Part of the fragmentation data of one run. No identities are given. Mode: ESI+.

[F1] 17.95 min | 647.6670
441.2539  100
591.3488  52
385.2428  33
442.2538  23
592.3538  15
347.1879  12
535.2793  11
329.1514  10
291.0880  9
386.2067  7
235.0938  7
348.1705  5
631.3962  5
619.4031  5

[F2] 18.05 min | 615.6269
597.4303  100
598.4156  32
523.4509  24
541.4407  15
337.2946  11
531.3694  11
505.5026  11
599.3722  10
417.3009  8
517.3848  8
339.3893  7
389.2156  6
317.2662  6
341.2674  6

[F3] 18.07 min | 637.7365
359.1807  100
357.1499  96
619.1477  86
627.7397  83
337.2829  75
619.3746  71
620.2528  70
619.8266  66
617.8106  66
623.2647  65
564.1728  61
556.5500  61
358.2243  60
621.6929  60

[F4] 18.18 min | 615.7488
597.4752  100
598.4600  39
523.4272  21
541.4083  16
524.4489  11
505.3677  9
337.3023  8
531.3485  8
339.2980  8
503.3610  7
596.2888  7
542.4541  7
489.3681  6
599.4209  6

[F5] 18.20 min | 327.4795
317.1437  100
244.9858  51
285.8708  39
186.2139  25
253.0502  24
197.1157  23
319.1017  21
324.1003  20
196.0715  19
119.1002  17
321.2405  17
309.0701  16
302.3304  15
159.1861  15

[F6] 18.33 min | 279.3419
219.0375  100
208.0982  99
276.0099  73
276.8530  50
177.1377  38
181.0594  33
261.2221  31
209.2368  26
257.9820  24
219.9965  24
255.8226  21
162.9702  20
163.1482  19
129.1344  19

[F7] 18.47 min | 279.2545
208.0952  100
275.9886  71
219.0189  58
276.8032  38
149.0786  31
257.9675  26
163.0692  19
260.8566  19
207.0893  19
260.1180  19
121.1199  18
277.0142  18
166.9882  17
177.0771  17

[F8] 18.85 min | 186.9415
163.8978  100
115.0104  61
143.9355  46
155.0056  43
161.8936  42
141.0100  39
158.9620  32
163.0113  27
135.9612  23
174.9546  18
139.9596  16
181.9671  15
142.9479  14
113.0198  14

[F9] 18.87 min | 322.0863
293.8286  100
297.7858  39
294.7879  18
275.8417  14
292.8433  11
252.7831  11
303.0508  10
261.9749  10
277.8897  10
294.3528  9
301.9573  9
317.2007  9
199.0847  7
261.0081  7

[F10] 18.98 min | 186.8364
141.0221  100
114.9849  86
143.9776  83
154.9821  81
159.0126  76
163.8718  71
161.9594  62
142.9483  47
169.9930  46
185.0548  32
167.1234  31
113.0318  25
133.9743  23
128.9679  22

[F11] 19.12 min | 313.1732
109.1270  100
237.2632  97
219.0388  72
239.1706  72
257.1266  70
289.7527  62
295.1200  57
285.3347  53
290.7229  51
285.7513  47
123.0626  45
269.3318  40
159.1157  38
135.0872  36

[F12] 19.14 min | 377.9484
253.1066  100
159.1335  82
251.1944  56
295.1259  49
157.0621  46
293.2576  39
171.0676  38
309.2174  37
197.0919  33
267.1897  32
185.1352  30
320.0879  29
252.1492  19
211.0757  19

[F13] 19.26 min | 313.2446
109.0448  100
257.1726  72
277.0425  46
137.0844  44
151.1909  42
126.0336  38
123.1523  37
296.7560  33
293.2751  31
304.7094  28
272.7354  27
300.9907  25
191.0849  24
227.2406  24

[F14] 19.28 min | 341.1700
265.1837  100
271.3234  60
135.1131  43
322.9267  43
284.1155  35
247.1747  32
322.2349  31
125.1569  30
335.8655  27
109.0749  27
321.2333  25
305.1474  25
228.9597  25
285.2469  23

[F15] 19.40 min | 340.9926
242.7084  100
323.6738  47
319.6979  30

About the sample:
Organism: Fungi
Instrument: amaZon X
Preparation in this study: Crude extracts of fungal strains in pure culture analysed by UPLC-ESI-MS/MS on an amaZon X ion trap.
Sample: setting: root endosphere isolate; material: crude extract of pure fungal culture; method: UPLC-ESI-MS/MS, amaZon X
Title: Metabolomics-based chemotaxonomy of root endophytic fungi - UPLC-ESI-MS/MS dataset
